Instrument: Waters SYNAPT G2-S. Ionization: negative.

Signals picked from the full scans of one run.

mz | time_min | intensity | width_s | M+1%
347.182 | 8.00 | 2.7e2 | 4 | -
456.902 | 8.00 | 2.2e2 | 12 | -
350.171 | 8.00 | 1.8e2 | 15 | -
233.117 | 8.00 | 1.7e2 | 8 | -
535.220 | 8.02 | 7.5e2 | 6 | -
325.201 | 8.02 | 5.9e2 | 11 | -
306.918 | 8.02 | 4.3e2 | 20 | -
265.149 | 8.02 | 3.1e2 | 11 | -
196.025 | 8.02 | 1.7e2 | 9 | -
86.977 | 8.02 | 1.7e2 | 8 | -
333.167 | 8.04 | 9.5e2 | 6 | -
463.221 | 8.04 | 6.0e2 | 4 | -
387.253 | 8.04 | 3.8e2 | 11 | -
705.150 | 8.04 | 3.4e2 | 13 | -
371.150 | 8.04 | 2.9e2 | 15 | -
450.881 | 8.04 | 2.6e2 | 15 | -
292.926 | 8.04 | 2.1e2 | 18 | -
201.113 | 8.04 | 2.1e2 | 13 | -
239.086 | 8.04 | 1.8e2 | 10 | -
211.135 | 8.04 | 1.7e2 | 13 | -
349.168 | 8.06 | 8.9e2 | 16 | -
397.220 | 8.06 | 4.8e2 | 39 | -
246.073 | 8.06 | 2.1e2 | 6 | -
378.916 | 8.08 | 7.1e2 | 21 | -
377.198 | 8.08 | 5.8e2 | 20 | -
533.229 | 8.08 | 2.9e2 | 8 | -
289.616 | 8.08 | 2.7e2 | 17 | -
292.891 | 8.08 | 2.3e2 | 18 | -
360.914 | 8.08 | 2.2e2 | 9 | -
442.893 | 8.08 | 2.0e2 | 15 | -
327.164 | 8.08 | 1.6e2 | 10 | -
146.961 | 8.10 | 6.4e2 | 50 | -
588.896 | 8.10 | 4.8e2 | 14 | -
238.931 | 8.10 | 3.7e2 | 18 | -
339.163 | 8.10 | 3.0e2 | 13 | -
592.868 | 8.10 | 1.7e2 | 11 | -
281.122 | 8.14 | 9.2e2 | 13 | -
310.930 | 8.14 | 6.8e2 | 20 | -
403.248 | 8.14 | 6.8e2 | 4 | -
415.233 | 8.14 | 4.6e2 | 5 | -
328.221 | 8.14 | 3.0e2 | 7 | -
298.942 | 8.14 | 2.6e2 | 35 | -
289.180 | 8.14 | 2.1e2 | 17 | -
166.909 | 8.14 | 1.6e2 | 5 | -
289.622 | 8.15 | 5.1e2 | 11 | -
178.051 | 8.15 | 2.1e2 | 6 | -
341.196 | 8.19 | 9.1e2 | 4 | -
421.226 | 8.19 | 4.3e2 | 15 | -
281.622 | 8.19 | 3.7e2 | 17 | -
601.233 | 8.19 | 2.5e2 | 7 | -
426.922 | 8.19 | 2.3e2 | 8 | -
297.115 | 8.19 | 2.1e2 | 11 | -
303.005 | 8.19 | 1.9e2 | 31 | -
237.116 | 8.20 | 5.4e2 | 10 | -
323.185 | 8.20 | 3.6e2 | 11 | 27
102.957 | 8.20 | 3.2e2 | 30 | -
503.264 | 8.20 | 2.8e2 | 10 | -
309.101 | 8.20 | 2.3e2 | 13 | -
456.898 | 8.22 | 2.4e2 | 24 | -
840.576 | 8.22 | 1.7e2 | 15 | -
209.154 | 8.24 | 3.9e2 | 7 | -
118.932 | 8.24 | 2.8e2 | 11 | -
224.938 | 8.24 | 2.7e2 | 35 | -
304.913 | 8.24 | 2.6e2 | 7 | -
389.196 | 8.24 | 1.9e2 | 12 | -
478.275 | 8.24 | 1.9e2 | 12 | -
196.869 | 8.24 | 1.6e2 | 19 | -
224.061 | 8.27 | 3.6e2 | 12 | -
279.162 | 8.27 | 3.1e2 | 8 | -
518.866 | 8.27 | 2.3e2 | 20 | -
603.201 | 8.27 | 2.0e2 | 8 | -
279.613 | 8.28 | 7.5e2 | 36 | -
482.292 | 8.28 | 4.8e2 | 7 | 47
588.899 | 8.28 | 2.9e2 | 9 | -
393.191 | 8.28 | 2.6e2 | 17 | -
172.957 | 8.28 | 2.4e2 | 63 | -
211.133 | 8.28 | 1.9e2 | 14 | -
327.220 | 8.28 | 1.9e2 | 9 | -
178.933 | 8.28 | 1.6e2 | 17 | -
609.224 | 8.30 | 5.3e2 | 8 | -
351.182 | 8.30 | 3.6e2 | 21 | -
269.869 | 8.30 | 2.9e2 | 11 | -
195.905 | 8.30 | 2.6e2 | 10 | -
164.927 | 8.30 | 1.9e2 | 49 | -
201.882 | 8.30 | 1.6e2 | 7 | -
541.238 | 8.32 | 9.2e2 | 14 | 47
520.908 | 8.32 | 7.1e2 | 13 | -
381.227 | 8.32 | 6.7e2 | 8 | -
451.236 | 8.32 | 5.6e2 | 12 | -
525.244 | 8.32 | 5.1e2 | 4 | -
379.206 | 8.32 | 3.1e2 | 10 | -
276.888 | 8.32 | 2.4e2 | 10 | -
157.011 | 8.32 | 1.6e2 | 13 | -
545.181 | 8.34 | 4.5e2 | 8 | -
452.270 | 8.34 | 3.9e2 | 4 | -
593.231 | 8.34 | 3.1e2 | 7 | -
284.266 | 8.34 | 2.6e2 | 14 | -
305.175 | 8.34 | 2.0e2 | 10 | -
158.979 | 8.34 | 2.0e2 | 24 | -
285.207 | 8.34 | 1.9e2 | 17 | -
415.170 | 8.35 | 5.8e2 | 3 | -
682.804 | 8.35 | 3.9e2 | 9 | -
343.873 | 8.35 | 2.7e2 | 32 | -
471.233 | 8.37 | 9.3e2 | 3 | -
448.305 | 8.37 | 8.8e2 | 3 | -
747.219 | 8.37 | 2.2e2 | 6 | -
382.228 | 8.37 | 1.7e2 | 8 | -
284.874 | 8.37 | 1.7e2 | 7 | -
280.115 | 8.39 | 4.2e2 | 12 | -
295.174 | 8.39 | 3.5e2 | 19 | -
421.234 | 8.39 | 3.3e2 | 9 | -
446.905 | 8.39 | 3.2e2 | 9 | -
272.889 | 8.39 | 2.8e2 | 9 | -
290.946 | 8.39 | 2.3e2 | 13 | -
213.149 | 8.39 | 2.0e2 | 13 | -
430.768 | 8.39 | 1.6e2 | 9 | -
193.087 | 8.40 | 5.1e2 | 8 | -
614.819 | 8.40 | 3.1e2 | 39 | -
360.914 | 8.40 | 2.0e2 | 20 | -
135.971 | 8.40 | 1.9e2 | 33 | -
336.856 | 8.42 | 4.8e2 | 25 | -
306.919 | 8.42 | 3.2e2 | 25 | -
573.363 | 8.42 | 2.5e2 | 7 | -
322.213 | 8.42 | 1.9e2 | 19 | -
323.218 | 8.42 | 1.9e2 | 25 | -
175.959 | 8.42 | 1.9e2 | 17 | -
344.872 | 8.42 | 1.8e2 | 27 | -
268.868 | 8.45 | 9.0e2 | 49 | -
200.881 | 8.45 | 8.6e2 | 54 | -
159.893 | 8.45 | 4.0e2 | 10 | -
349.166 | 8.45 | 2.9e2 | 9 | -
472.828 | 8.45 | 2.7e2 | 33 | -
451.239 | 8.45 | 2.4e2 | 8 | -
438.226 | 8.45 | 1.8e2 | 6 | -
435.204 | 8.47 | 4.2e2 | 12 | -
404.841 | 8.47 | 3.7e2 | 20 | -
397.168 | 8.47 | 3.4e2 | 11 | -
437.221 | 8.47 | 3.4e2 | 5 | -
353.198 | 8.47 | 2.0e2 | 10 | -
352.859 | 8.47 | 2.0e2 | 15 | -
166.910 | 8.47 | 1.8e2 | 8 | -
195.906 | 8.48 | 6.8e2 | 5 | -
176.895 | 8.48 | 6.5e2 | 8 | -
154.947 | 8.48 | 5.6e2 | 14 | -
397.165 | 8.48 | 5.2e2 | 10 | -
177.903 | 8.48 | 4.0e2 | 17 | -
290.119 | 8.48 | 2.7e2 | 24 | -
362.779 | 8.48 | 1.9e2 | 19 | -
165.979 | 8.50 | 5.5e2 | 5 | -
196.904 | 8.50 | 3.4e2 | 25 | -
156.892 | 8.50 | 2.7e2 | 14 | -
437.215 | 8.50 | 2.6e2 | 14 | -
197.118 | 8.50 | 2.4e2 | 4 | -
209.080 | 8.50 | 2.3e2 | 31 | -
209.117 | 8.50 | 2.3e2 | 11 | -
355.193 | 8.50 | 2.2e2 | 11 | -
291.197 | 8.52 | 4.7e2 | 5 | -
343.155 | 8.52 | 4.0e2 | 13 | -
376.187 | 8.52 | 3.1e2 | 15 | -
258.847 | 8.52 | 1.7e2 | 7 | -
478.846 | 8.54 | 5.8e2 | 31 | -
118.933 | 8.54 | 3.0e2 | 7 | -
331.189 | 8.54 | 2.8e2 | 5 | -
150.915 | 8.54 | 2.3e2 | 29 | -
196.024 | 8.54 | 2.2e2 | 12 | -
294.831 | 8.54 | 1.7e2 | 7 | -
400.831 | 8.54 | 1.7e2 | 11 | -
276.171 | 8.55 | 5.6e2 | 24 | -
433.092 | 8.55 | 3.4e2 | 6 | -
196.869 | 8.55 | 3.0e2 | 5 | -
480.277 | 8.55 | 1.9e2 | 26 | -
172.886 | 8.57 | 4.0e2 | 13 | -
308.098 | 8.57 | 2.8e2 | 25 | -
339.196 | 8.57 | 2.5e2 | 7 | -
747.215 | 8.57 | 1.9e2 | 11 | -
263.132 | 8.59 | 7.6e2 | 22 | -
452.924 | 8.59 | 4.9e2 | 11 | -
213.014 | 8.59 | 2.5e2 | 17 | -
246.886 | 8.59 | 2.1e2 | 35 | -
382.232 | 8.59 | 1.7e2 | 14 | -
327.217 | 8.60 | 8.2e2 | 12 | -
184.915 | 8.60 | 3.6e2 | 44 | -
267.078 | 8.60 | 3.5e2 | 14 | -
487.108 | 8.60 | 2.7e2 | 16 | -
637.163 | 8.60 | 2.4e2 | 8 | -
276.883 | 8.60 | 2.0e2 | 19 | -
353.178 | 8.60 | 1.9e2 | 11 | -
441.252 | 8.60 | 1.7e2 | 7 | -
275.886 | 8.63 | 5.6e2 | 42 | -
195.103 | 8.63 | 5.2e2 | 7 | -
294.600 | 8.63 | 2.8e2 | 13 | -
841.578 | 8.63 | 2.7e2 | 27 | -
415.083 | 8.63 | 2.6e2 | 17 | -
369.794 | 8.63 | 2.0e2 | 10 | -
391.046 | 8.63 | 2.0e2 | 13 | -
750.788 | 8.63 | 1.9e2 | 16 | -
266.852 | 8.63 | 1.9e2 | 7 | -
313.238 | 8.65 | 7.8e2 | 5 | 20
436.788 | 8.65 | 4.6e2 | 7 | -
469.068 | 8.65 | 3.1e2 | 10 | -
400.185 | 8.65 | 2.4e2 | 25 | -
289.618 | 8.67 | 5.3e2 | 27 | -
321.207 | 8.67 | 4.1e2 | 3 | -
251.047 | 8.67 | 2.9e2 | 14 | -
315.182 | 8.67 | 2.7e2 | 10 | -
400.735 | 8.67 | 2.3e2 | 11 | -
264.134 | 8.67 | 1.6e2 | 9 | -
246.074 | 8.67 | 1.6e2 | 5 | -
397.140 | 8.68 | 5.0e2 | 9 | -
252.135 | 8.68 | 4.0e2 | 13 | -
309.168 | 8.68 | 3.7e2 | 14 | -
332.843 | 8.68 | 3.1e2 | 19 | -
254.851 | 8.70 | 4.0e2 | 38 | -
504.771 | 8.70 | 3.0e2 | 15 | -
176.860 | 8.70 | 1.7e2 | 11 | -
308.195 | 8.72 | 7.0e2 | 7 | -
347.183 | 8.72 | 6.8e2 | 5 | 30
343.296 | 8.72 | 4.5e2 | 4 | -
499.326 | 8.72 | 4.0e2 | 5 | -
419.119 | 8.72 | 3.5e2 | 11 | -
282.123 | 8.72 | 2.5e2 | 15 | -
200.850 | 8.72 | 2.4e2 | 13 | -
294.793 | 8.72 | 2.3e2 | 21 | -
548.199 | 8.72 | 2.1e2 | 12 | -
471.236 | 8.74 | 5.1e2 | 6 | -
410.859 | 8.75 | 7.8e2 | 50 | -
485.183 | 8.75 | 3.1e2 | 12 | -
138.911 | 8.75 | 2.6e2 | 37 | -
284.875 | 8.75 | 2.5e2 | 22 | -
333.204 | 8.75 | 1.7e2 | 8 | -
385.257 | 8.77 | 3.9e2 | 8 | -
600.228 | 8.77 | 3.6e2 | 39 | -
395.247 | 8.77 | 2.9e2 | 6 | -
277.165 | 8.77 | 2.7e2 | 21 | -
301.809 | 8.77 | 2.4e2 | 28 | -
468.179 | 8.77 | 2.2e2 | 8 | -
336.854 | 8.79 | 3.2e2 | 14 | -
431.264 | 8.79 | 3.1e2 | 13 | -
572.758 | 8.79 | 3.1e2 | 25 | -
544.258 | 8.79 | 2.7e2 | 19 | -
238.932 | 8.79 | 2.4e2 | 8 | -
243.197 | 8.79 | 1.8e2 | 9 | -
368.797 | 8.82 | 8.0e2 | 31 | 31
313.237 | 8.82 | 7.7e2 | 4 | -
311.168 | 8.82 | 7.1e2 | 19 | -
281.623 | 8.82 | 5.6e2 | 7 | -
546.833 | 8.82 | 5.0e2 | 36 | -
207.898 | 8.82 | 3.4e2 | 41 | -
349.204 | 8.82 | 2.9e2 | 10 | -
436.783 | 8.83 | 4.8e2 | 36 | -
343.871 | 8.83 | 3.7e2 | 28 | -
310.210 | 8.83 | 3.1e2 | 9 | -
369.181 | 8.83 | 2.7e2 | 14 | -
393.192 | 8.83 | 2.2e2 | 9 | -
750.791 | 8.83 | 2.0e2 | 7 | -
589.207 | 8.85 | 5.4e2 | 4 | -
383.240 | 8.85 | 4.1e2 | 5 | -
425.253 | 8.85 | 3.2e2 | 18 | -
447.256 | 8.85 | 3.2e2 | 6 | -
323.187 | 8.85 | 2.7e2 | 6 | -
362.779 | 8.85 | 1.6e2 | 17 | -
312.226 | 8.87 | 7.6e2 | 8 | -
258.844 | 8.87 | 2.7e2 | 32 | -
174.864 | 8.87 | 2.3e2 | 18 | -
209.117 | 8.87 | 2.1e2 | 4 | -
347.184 | 8.87 | 2.0e2 | 15 | -
101.924 | 8.87 | 1.9e2 | 23 | -
314.972 | 8.88 | 7.0e2 | 4 | -
246.074 | 8.88 | 2.9e2 | 23 | -
97.931 | 8.88 | 2.9e2 | 15 | -
162.894 | 8.88 | 2.1e2 | 21 | -
187.098 | 8.90 | 2.9e2 | 42 | -
361.166 | 8.90 | 2.2e2 | 23 | -
585.235 | 8.90 | 1.9e2 | 5 | -
178.052 | 8.90 | 1.7e2 | 7 | -
300.809 | 8.92 | 8.7e2 | 47 | -
422.229 | 8.92 | 2.6e2 | 31 | -
400.737 | 8.92 | 2.2e2 | 12 | -
499.105 | 8.92 | 2.1e2 | 21 | -
296.161 | 8.94 | 4.1e2 | 13 | -
351.185 | 8.94 | 2.0e2 | 28 | -
221.085 | 8.94 | 1.8e2 | 12 | -
138.911 | 8.95 | 2.8e2 | 7 | -
266.851 | 8.95 | 2.3e2 | 12 | -
341.199 | 8.95 | 2.2e2 | 10 | -
314.241 | 8.95 | 1.8e2 | 13 | -
308.195 | 8.97 | 7.0e2 | 11 | -
258.843 | 8.97 | 2.8e2 | 10 | -
200.854 | 8.97 | 2.7e2 | 11 | -
323.213 | 8.97 | 2.1e2 | 6 | -
334.207 | 8.97 | 1.9e2 | 13 | -
435.274 | 9.00 | 7.6e2 | 6 | -
265.651 | 9.00 | 4.8e2 | 14 | -
265.126 | 9.00 | 3.3e2 | 8 | -
291.162 | 9.00 | 2.9e2 | 32 | -
265.692 | 9.02 | 4.1e2 | 11 | -
265.619 | 9.02 | 3.6e2 | 8 | -
265.796 | 9.02 | 2.3e2 | 7 | -
225.111 | 9.02 | 2.2e2 | 7 | -
144.923 | 9.02 | 1.9e2 | 19 | -
544.980 | 9.03 | 8.9e2 | 9 | 33
403.070 | 9.03 | 8.3e2 | 15 | -
277.147 | 9.03 | 4.3e2 | 17 | -
698.990 | 9.03 | 3.2e2 | 14 | -
265.730 | 9.03 | 2.8e2 | 9 | -
741.060 | 9.03 | 2.4e2 | 14 | -
265.584 | 9.03 | 2.2e2 | 8 | -
621.270 | 9.05 | 9.4e2 | 9 | 48
377.161 | 9.05 | 9.2e2 | 14 | -
693.201 | 9.05 | 7.4e2 | 9 | 58
265.635 | 9.05 | 4.5e2 | 11 | -
673.069 | 9.05 | 4.2e2 | 16 | -
531.080 | 9.05 | 3.4e2 | 7 | -
695.415 | 9.05 | 3.2e2 | 16 | -
218.853 | 9.05 | 2.7e2 | 37 | -
411.076 | 9.05 | 2.2e2 | 9 | -
265.668 | 9.07 | 7.7e2 | 10 | -
541.039 | 9.07 | 6.1e2 | 15 | -
265.700 | 9.07 | 4.8e2 | 10 | -
761.188 | 9.07 | 4.1e2 | 11 | -
265.741 | 9.07 | 3.6e2 | 15 | -
265.606 | 9.07 | 3.4e2 | 9 | -
381.233 | 9.07 | 3.0e2 | 8 | -
515.182 | 9.07 | 3.0e2 | 13 | -
363.077 | 9.07 | 2.8e2 | 9 | -
265.780 | 9.07 | 2.8e2 | 8 | -
783.167 | 9.07 | 2.6e2 | 8 | -
265.756 | 9.07 | 2.5e2 | 7 | -
584.225 | 9.07 | 2.4e2 | 9 | -
411.150 | 9.07 | 2.2e2 | 14 | -
909.408 | 9.07 | 2.0e2 | 6 | -
287.611 | 9.08 | 9.2e2 | 44 | 46
265.646 | 9.08 | 6.9e2 | 14 | -
473.052 | 9.08 | 6.8e2 | 14 | -
265.682 | 9.08 | 6.3e2 | 12 | -
689.257 | 9.08 | 6.0e2 | 10 | 59
265.713 | 9.08 | 5.7e2 | 11 | -
269.146 | 9.08 | 5.3e2 | 11 | -
180.891 | 9.08 | 5.0e2 | 13 | -
265.628 | 9.08 | 4.7e2 | 11 | -
209.119 | 9.08 | 4.6e2 | 7 | -
265.662 | 9.08 | 4.3e2 | 18 | -
265.573 | 9.08 | 4.0e2 | 14 | -
463.092 | 9.08 | 3.5e2 | 15 | -
421.039 | 9.08 | 3.1e2 | 12 | -
467.035 | 9.08 | 3.0e2 | 11 | -
324.110 | 9.08 | 2.7e2 | 15 | -
172.959 | 9.08 | 2.3e2 | 12 | -
489.020 | 9.08 | 2.2e2 | 9 | -
213.016 | 9.08 | 1.8e2 | 14 | -
569.258 | 9.08 | 1.7e2 | 7 | -
325.103 | 9.10 | 8.7e2 | 14 | -
495.034 | 9.10 | 6.2e2 | 9 | -
757.245 | 9.10 | 5.9e2 | 8 | 29
605.083 | 9.10 | 5.7e2 | 17 | -
265.624 | 9.10 | 5.3e2 | 5 | -
265.598 | 9.10 | 5.3e2 | 5 | -
841.417 | 9.10 | 4.9e2 | 7 | -
612.970 | 9.10 | 3.4e2 | 18 | -
698.997 | 9.10 | 3.3e2 | 12 | -
329.172 | 9.10 | 2.6e2 | 5 | -
526.972 | 9.10 | 2.3e2 | 16 | -
611.235 | 9.10 | 2.3e2 | 16 | -
396.108 | 9.10 | 2.2e2 | 7 | -
265.476 | 9.10 | 2.2e2 | 7 | -
378.750 | 9.10 | 1.8e2 | 16 | -
683.242 | 9.10 | 1.7e2 | 5 | -
840.581 | 9.12 | 7.0e2 | 8 | -
599.358 | 9.12 | 6.8e2 | 10 | -
269.149 | 9.12 | 5.2e2 | 6 | -
168.989 | 9.12 | 4.8e2 | 31 | -
447.197 | 9.12 | 4.7e2 | 8 | -
211.134 | 9.12 | 3.6e2 | 11 | -
265.642 | 9.12 | 3.2e2 | 9 | -
564.022 | 9.12 | 2.9e2 | 13 | -
402.125 | 9.12 | 2.8e2 | 12 | -
634.949 | 9.12 | 2.8e2 | 17 | -
527.067 | 9.12 | 2.2e2 | 7 | -
542.043 | 9.12 | 1.8e2 | 13 | -
463.023 | 9.12 | 1.7e2 | 11 | -
360.221 | 9.14 | 4.4e2 | 8 | -
265.673 | 9.14 | 2.9e2 | 10 | -
473.279 | 9.14 | 1.9e2 | 6 | -
631.009 | 9.15 | 5.0e2 | 15 | -
766.977 | 9.15 | 2.7e2 | 9 | -
341.197 | 9.15 | 2.5e2 | 8 | -
496.037 | 9.15 | 2.2e2 | 14 | -
265.763 | 9.15 | 2.1e2 | 13 | -
97.932 | 9.15 | 1.9e2 | 23 | -
369.181 | 9.15 | 1.9e2 | 11 | -
520.912 | 9.15 | 1.7e2 | 12 | -
451.139 | 9.18 | 4.7e2 | 10 | -
265.539 | 9.18 | 1.9e2 | 10 | -
265.126 | 9.18 | 1.9e2 | 8 | -
609.342 | 9.18 | 1.6e2 | 9 | -
325.202 | 9.20 | 5.6e2 | 15 | -
238.836 | 9.20 | 4.8e2 | 20 | -
323.206 | 9.20 | 3.1e2 | 17 | -
427.236 | 9.20 | 3.0e2 | 12 | -
258.846 | 9.20 | 2.9e2 | 14 | -
